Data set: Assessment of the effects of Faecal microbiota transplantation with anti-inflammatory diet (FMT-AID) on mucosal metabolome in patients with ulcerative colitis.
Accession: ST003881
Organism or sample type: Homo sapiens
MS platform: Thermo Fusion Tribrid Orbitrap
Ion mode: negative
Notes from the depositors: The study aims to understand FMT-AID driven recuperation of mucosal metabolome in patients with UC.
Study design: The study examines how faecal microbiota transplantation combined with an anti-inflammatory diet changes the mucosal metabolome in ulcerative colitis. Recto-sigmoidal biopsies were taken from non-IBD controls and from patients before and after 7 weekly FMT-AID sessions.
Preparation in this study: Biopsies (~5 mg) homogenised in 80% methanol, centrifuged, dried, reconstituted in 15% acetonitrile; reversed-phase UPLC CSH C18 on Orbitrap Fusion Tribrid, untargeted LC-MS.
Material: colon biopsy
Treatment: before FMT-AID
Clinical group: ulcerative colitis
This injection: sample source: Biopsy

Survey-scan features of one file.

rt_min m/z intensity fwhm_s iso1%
2.85 248.9001 1.7e4 34 -
2.85 320.0924 1.4e4 18 -
2.85 148.9187 1.1e4 92 -
2.85 248.9189 1.1e4 60 -
2.85 235.9446 1.0e4 12 -
2.85 289.8856 9.9e3 55 -
2.85 412.9982 9.0e3 35 -
2.85 203.9364 8.5e3 48 -
2.85 212.9976 8.4e3 37 -
2.85 234.9773 8.3e3 50 -
2.88 133.0505 5.1e4 16 -
2.88 378.9186 1.9e4 35 -
2.88 307.8907 1.8e4 32 -
2.88 205.9359 1.8e4 78 -
2.88 241.8922 1.7e4 73 -
2.88 275.9187 1.6e4 57 -
2.88 480.0674 1.6e4 66 -
2.88 352.8538 1.5e4 57 -
2.88 372.9015 1.5e4 59 -
2.88 219.9312 1.2e4 67 -
2.88 285.0730 1.2e4 35 -
2.88 281.9502 1.2e4 18 -
2.88 163.9413 1.0e4 101 -
2.88 430.0383 8.5e3 53 -
2.88 164.8954 7.9e3 46 -
2.88 425.9968 7.7e3 9 -
2.88 130.0331 7.7e3 7 -
2.91 239.9031 8.9e4 80 -
2.91 146.9658 6.1e4 27 -
2.91 192.9288 3.9e4 108 -
2.91 304.9141 2.9e4 64 -
2.91 384.0329 1.8e4 48 -
2.91 104.0207 1.6e4 37 -
2.91 229.8743 1.2e4 34 -
2.91 339.9923 1.1e4 169 -
2.91 232.9446 1.1e4 71 -
2.91 104.9537 1.1e4 55 -
2.91 359.8526 8.2e3 14 -
2.91 155.8741 7.9e3 23 -
2.91 309.8797 6.9e3 27 -
2.94 198.9364 5.9e4 90 -
2.94 336.0605 5.8e4 21 -
2.94 303.0836 5.3e4 37 14
2.94 310.9312 4.3e4 37 -
2.94 157.0117 4.1e4 80 -
2.94 422.0878 3.1e4 59 -
2.94 233.9309 2.9e4 78 -
2.94 184.9159 2.5e4 83 -
2.94 360.9709 1.4e4 94 -
2.94 159.8938 1.2e4 213 -
2.94 162.9337 1.1e4 57 -
2.94 309.8702 9.7e3 51 -
2.94 139.0399 9.2e3 28 -
2.94 498.9801 8.6e3 30 -
2.94 123.9463 8.3e3 82 -
2.94 322.8870 7.5e3 25 -
2.94 143.9353 7.5e3 27 -
2.97 285.9087 9.2e4 76 -
2.97 171.0274 3.9e4 12 -
2.97 204.9424 3.8e4 39 -
2.97 335.8911 3.7e4 55 -
2.97 146.9385 2.8e4 80 -
2.97 353.8961 2.3e4 32 -
2.97 371.9011 2.1e4 27 -
2.97 236.9296 2.0e4 82 -
2.97 365.8839 2.0e4 57 -
2.97 179.9362 1.9e4 82 -
2.97 138.9874 1.8e4 39 -
2.97 129.9362 1.7e4 37 -
2.97 205.9327 1.5e4 67 -
2.97 232.9981 1.3e4 11 -
2.97 247.9627 1.2e4 27 -
2.97 197.9024 1.2e4 78 -
2.97 190.8884 1.2e4 112 -
2.97 273.0730 1.1e4 12 -
2.97 318.0768 1.1e4 30 -
2.97 376.0864 1.0e4 66 -
2.97 325.0656 7.9e3 27 -
2.97 155.0349 7.7e3 43 -
2.97 356.8307 7.5e3 23 -
3.00 161.9356 3.8e4 112 -
3.00 368.9995 2.4e4 122 -
3.00 228.9967 2.3e4 108 -
3.00 261.8511 1.8e4 34 -
3.00 316.9481 1.6e4 37 -
3.00 119.9468 9.9e3 21 -
3.00 180.9125 9.5e3 48 -
3.00 126.9049 9.2e3 23 -
3.00 579.0274 8.2e3 48 -
3.00 187.8888 7.6e3 66 -
3.00 283.9135 7.6e3 19 -
3.00 199.0976 7.3e3 43 -
3.00 359.8711 7.2e3 18 -
3.00 299.9193 6.8e3 11 -
3.03 241.8827 3.4e4 57 -
3.03 303.9137 3.3e4 59 -
3.03 216.0336 2.7e4 12 -
3.03 257.9137 2.2e4 66 -
3.03 142.9248 1.0e4 105 -
3.03 254.9171 9.7e3 35 -
3.03 208.9341 9.7e3 51 -
3.03 237.9304 8.5e3 83 -
3.03 172.0615 8.2e3 57 -
3.03 159.0298 7.8e3 21 -
3.03 325.8624 7.5e3 12 -
3.03 112.9877 7.4e3 23 -
3.03 208.9325 7.0e3 48 -
3.03 284.9913 6.8e3 37 -
3.06 159.9390 8.5e4 110 -
3.06 246.8865 1.8e4 98 -
3.06 196.9855 1.5e4 41 -
3.06 232.0287 1.3e4 14 -
3.06 275.8799 1.2e4 28 -
3.06 291.8838 1.2e4 59 -
3.06 160.8926 1.1e4 122 -
3.06 369.8611 9.4e3 28 -
3.06 206.9676 9.0e3 35 -
3.06 166.0179 7.0e3 18 -
3.09 153.0191 9.9e3 128 -
3.09 347.0515 9.2e3 16 -
3.12 161.0454 1.2e5 25 5
3.12 194.9059 2.5e4 41 -
3.12 161.8940 8.6e3 46 -
3.12 75.0098 8.5e3 23 -
3.12 112.9875 8.3e3 23 -
3.12 116.9421 8.3e3 101 -
3.12 177.0213 8.1e3 59 -
3.15 136.0331 1.2e4 224 -
3.15 378.0809 1.2e4 11 -
3.15 237.9166 1.1e4 21 -
3.15 290.9674 8.2e3 48 -
3.15 112.0038 7.7e3 32 -
3.18 361.0907 2.8e4 16 -
3.18 446.9653 9.8e3 80 -
3.18 162.9331 7.5e3 14 -
3.21 338.0666 2.4e4 18 -
3.21 435.1193 2.2e4 39 -
3.21 450.0349 1.2e4 51 -
3.21 739.0616 1.1e4 23 -
3.21 322.0718 1.1e4 16 -
3.21 68.1267 1.0e4 14 -
3.21 486.9822 8.0e3 43 -
3.21 97.9593 8.0e3 34 -
3.21 669.0599 7.3e3 9 -
3.21 239.9129 7.0e3 32 -
3.21 731.0942 6.9e3 14 -
3.24 649.0919 1.0e5 21 23
3.24 306.0767 7.7e4 18 13
3.24 709.1105 3.8e4 18 26
3.24 711.0706 3.0e4 16 28
3.24 68.0164 2.7e4 16 -
3.24 166.0145 2.6e4 105 -
3.24 630.1186 2.3e4 14 58
3.24 648.5917 1.9e4 14 40
3.24 70.3474 1.7e4 18 -
3.24 732.0442 1.5e4 23 58
3.24 641.1102 1.5e4 14 64
3.24 652.1008 1.0e4 14 -
3.24 152.9862 9.3e3 28 -
3.24 196.0615 9.0e3 32 -
3.24 644.1179 8.3e3 7 -
3.24 173.0091 8.2e3 34 -
3.24 152.7858 8.2e3 11 -
3.24 386.0336 8.1e3 28 -
3.24 354.0614 7.2e3 14 -
3.27 664.0566 1.0e5 20 35
3.27 655.1092 9.5e4 21 27
3.27 67.9055 3.5e4 18 -
3.27 637.6006 3.4e4 12 54
3.27 671.0740 3.4e4 21 28
3.27 677.0909 2.2e4 23 -
3.27 611.1692 2.2e4 16 -
3.27 667.0654 1.4e4 21 -
3.27 312.0728 1.3e4 44 -
3.27 313.0924 9.0e3 9 -
3.27 68.0170 7.3e3 7 -
3.27 125.0355 7.1e3 44 -
3.27 118.0508 6.9e3 12 -
3.27 211.0976 6.9e3 53 -
3.30 173.5383 6.5e4 12 -
3.30 303.0553 3.4e4 57 -
3.30 218.0670 2.5e4 20 -
3.30 240.0515 1.9e4 57 -
3.30 419.9882 1.5e4 46 -
3.30 345.1418 1.4e4 20 -
3.30 246.0621 8.4e3 16 -
3.33 238.9129 3.7e4 34 -
3.33 445.0074 1.2e4 96 -
3.33 171.1026 8.6e3 82 -
3.33 240.8709 8.0e3 30 -
3.33 100.0038 8.0e3 78 -
3.33 254.9817 7.4e3 16 -
3.36 264.1372 5.8e4 12 10
3.36 404.1789 3.5e4 16 -
3.36 347.0521 1.0e4 20 -
3.36 155.0349 7.4e3 25 -
3.36 114.0558 6.9e3 12 -
3.36 143.9337 6.8e3 12 -
3.39 425.9971 1.1e4 32 -
3.39 375.8782 8.7e3 16 -
3.39 243.9470 7.4e3 9 -
3.41 219.0776 4.0e4 20 -
3.41 363.0542 3.1e4 153 -
3.41 430.9924 2.1e4 21 -
3.41 372.9740 9.7e3 55 -
3.41 229.8743 9.1e3 32 -
3.41 211.0612 8.3e3 87 -
3.41 347.0274 7.4e3 34 -
3.41 158.8930 7.4e3 55 -
3.41 232.9148 7.3e3 11 -
3.41 155.0713 7.0e3 9 -
3.44 369.0219 8.7e4 76 -
3.44 91.0129 4.4e4 20 -
3.44 404.0150 2.6e4 37 -
3.44 437.0094 1.8e4 59 -
3.44 196.9853 1.3e4 16 -
3.44 275.8799 1.0e4 34 -
3.44 176.9603 9.7e3 99 -
3.44 208.9346 9.4e3 34 -
3.44 236.9266 9.0e3 82 -
3.44 284.9913 8.5e3 9 -
3.44 588.0756 8.2e3 12 -
3.44 251.9383 8.2e3 94 -
3.44 180.9125 7.0e3 27 -
3.44 227.8944 6.8e3 27 -
3.47 383.1145 5.3e4 11 -
3.47 146.9658 3.5e4 14 -
3.47 175.9594 2.5e4 106 -
3.47 348.0372 1.9e4 82 -
3.47 445.9570 1.3e4 71 -
3.47 209.9269 1.1e4 73 -
3.47 440.9616 9.5e3 14 -
3.47 186.9036 9.0e3 32 -
3.47 414.0435 8.8e3 53 -
3.47 104.0207 8.3e3 9 -
3.47 142.9288 7.7e3 96 -
3.50 609.0757 2.8e4 20 -
3.50 418.0300 1.9e4 46 -
3.50 102.0195 1.6e4 364 -
3.50 89.0151 1.4e4 32 -
3.50 101.9407 1.2e4 80 -
3.50 358.1274 1.1e4 14 -
3.50 151.0226 1.0e4 30 -
3.50 306.0216 1.0e4 85 -
3.50 440.9767 9.2e3 76 -
3.50 169.0869 7.2e3 98 -
3.53 144.0665 1.1e5 25 7
3.53 304.0342 5.9e4 27 25
3.53 91.0058 3.8e4 7 -
3.53 555.1076 2.1e4 18 -
3.53 201.0881 7.4e3 14 -
3.56 267.0651 6.9e4 18 -
3.56 91.0048 4.8e4 43 -
3.56 267.0810 4.0e4 7 -
3.56 451.1210 1.0e4 7 -
3.59 557.1364 1.1e5 9 -
3.59 326.0566 9.2e4 11 13
3.59 385.0095 5.9e4 12 -
3.59 267.1203 4.9e4 7 -
3.59 366.9988 4.0e4 11 -
3.59 596.1711 3.7e4 9 -
3.59 304.0535 3.2e4 11 -
3.59 572.1474 3.2e4 9 -
3.59 273.0730 3.0e4 16 -
3.59 618.1906 2.6e4 11 -
3.59 591.1098 1.9e4 11 -
3.59 571.1312 1.9e4 7 -
3.59 227.0674 1.4e4 11 -
3.59 329.0930 1.3e4 9 -
3.59 306.0509 1.1e4 11 -
3.59 409.9806 6.9e3 11 -
3.62 267.0220 2.0e4 9 -
3.62 269.0809 1.9e4 11 -
3.62 267.1266 1.3e4 11 -
3.62 290.0631 1.2e4 11 -
3.62 263.0441 9.5e3 11 -
3.62 610.1254 9.4e3 7 -
3.62 288.1205 8.3e3 7 -
3.65 90.9940 3.9e4 34 -
3.65 637.1031 1.3e4 30 -
3.65 162.0229 1.1e4 21 -
3.68 314.0883 1.3e4 41 -
3.68 347.0520 1.1e4 11 -
3.68 372.9015 9.0e3 11 -
3.68 390.0697 7.2e3 55 -
3.71 145.0505 8.6e4 20 -
3.71 191.0561 5.6e4 12 -
3.71 363.0349 3.2e4 76 -
3.71 237.0882 2.0e4 27 -
3.71 370.0252 1.1e4 71 -
3.71 259.0438 9.8e3 7 -
3.71 104.0207 8.4e3 9 -
3.71 376.0864 8.3e3 9 -
3.74 547.1199 7.8e4 9 -
3.74 349.0442 2.3e4 82 -
3.74 378.0978 2.1e4 11 -
3.74 415.0275 1.8e4 71 -
3.74 410.0319 1.7e4 16 -
3.74 378.9185 1.0e4 9 -
3.74 440.9617 9.9e3 9 -
3.74 211.0976 6.9e3 14 -
3.77 266.0898 1.3e5 11 -
3.77 325.0726 8.1e4 12 10
3.77 237.0916 7.0e4 14 -
3.77 411.0122 6.0e4 11 -
3.77 356.1213 5.7e4 11 -
3.77 313.0925 5.5e4 11 -
3.77 342.1057 3.0e4 12 -
3.77 364.0571 2.8e4 11 -
3.77 379.0567 2.4e4 59 -
3.77 310.0570 2.2e4 30 -
3.77 364.0665 2.1e4 11 -
3.77 602.1581 1.9e4 12 -
3.77 418.9796 1.8e4 37 -
3.77 366.0149 1.7e4 12 -
3.77 160.0614 1.7e4 11 -
3.77 478.9996 1.7e4 11 -
3.77 384.0254 1.6e4 12 -
3.77 89.0150 1.4e4 185 -
3.77 460.9946 1.2e4 11 -
3.77 260.9165 1.0e4 11 -
3.77 316.9481 9.4e3 9 -
3.77 354.1058 7.5e3 7 -
3.80 534.1705 1.1e5 18 24
3.80 305.0182 9.4e4 80 -
3.80 114.9339 6.3e4 495 -
3.80 384.0985 4.0e4 9 -
3.80 328.0454 3.2e4 30 -
3.80 380.0825 1.9e4 12 -
3.80 260.0238 1.6e4 41 -
3.80 549.1814 1.3e4 14 -
3.80 312.1569 1.1e4 7 -
3.80 307.0339 1.0e4 96 -
3.80 330.0825 1.0e4 11 -
3.80 211.0014 9.8e3 43 -
3.80 607.0781 7.0e3 9 -
3.83 317.0992 3.2e4 14 -
3.83 471.0361 2.0e4 25 -
3.83 186.0771 1.4e4 304 -
3.83 116.9315 6.8e3 11 -
3.86 652.1717 1.2e5 9 27
3.86 267.1185 3.9e4 14 -
3.86 453.0759 1.6e4 27 -
3.86 404.0519 1.2e4 32 -
3.86 610.1252 9.8e3 14 -
3.86 351.0350 9.6e3 14 -
3.86 174.0408 7.6e3 34 -
3.89 182.0458 9.1e4 11 9
3.89 495.1833 3.7e4 12 -
3.89 387.0230 3.4e4 35 -
3.89 91.0125 2.8e4 14 -
3.89 415.0043 2.6e4 16 -
3.89 267.0610 2.5e4 35 -
3.89 177.0768 1.6e4 25 -
3.89 416.9998 1.1e4 11 -
3.89 187.1087 1.0e4 18 -
3.92 147.0661 1.0e5 14 -
3.92 615.1210 8.5e4 16 21
3.92 365.0505 8.4e4 14 12
3.92 313.0791 7.3e4 14 12
3.92 571.1312 5.6e4 11 -
3.92 267.0805 5.3e4 14 20
3.92 619.1071 4.7e4 12 28
3.92 630.1320 3.8e4 16 22
3.92 325.0323 3.6e4 21 -
3.92 588.0654 3.6e4 11 -
3.92 415.1470 3.0e4 11 -
3.92 633.1207 3.0e4 9 65
3.92 205.0354 2.9e4 80 -
3.92 343.0897 2.7e4 14 -
3.92 267.1141 1.9e4 7 -
3.92 66.7688 1.7e4 12 -
3.92 697.2077 1.5e4 12 -
3.92 451.1207 1.5e4 16 -
3.92 266.5952 1.3e4 9 -
3.92 293.0703 1.2e4 14 -
3.92 581.1599 1.1e4 7 -
3.92 409.9805 1.1e4 11 -
3.92 349.0554 1.0e4 16 -
3.92 331.0664 9.1e3 9 -
3.92 525.1832 8.7e3 9 -
3.92 401.9673 7.6e3 28 -
3.95 818.2469 1.1e5 7 -
3.95 572.1473 9.9e4 11 15
3.95 385.0094 8.7e4 14 9
3.95 135.0310 8.5e4 12 -
3.95 366.9988 6.6e4 12 -
3.95 611.1818 6.5e4 9 -
3.95 825.2181 4.4e4 9 -
3.95 586.1423 4.3e4 11 -
3.95 625.1239 4.3e4 14 -
3.95 357.1053 4.2e4 14 -
3.95 565.1763 3.4e4 9 -
3.95 380.0521 3.2e4 14 26
3.95 66.7682 2.7e4 16 -
3.95 598.1503 2.2e4 9 -
3.95 840.2294 2.1e4 7 -
3.95 613.1613 2.0e4 9 -
3.95 635.0798 1.8e4 7 -
3.95 150.0420 1.6e4 12 -
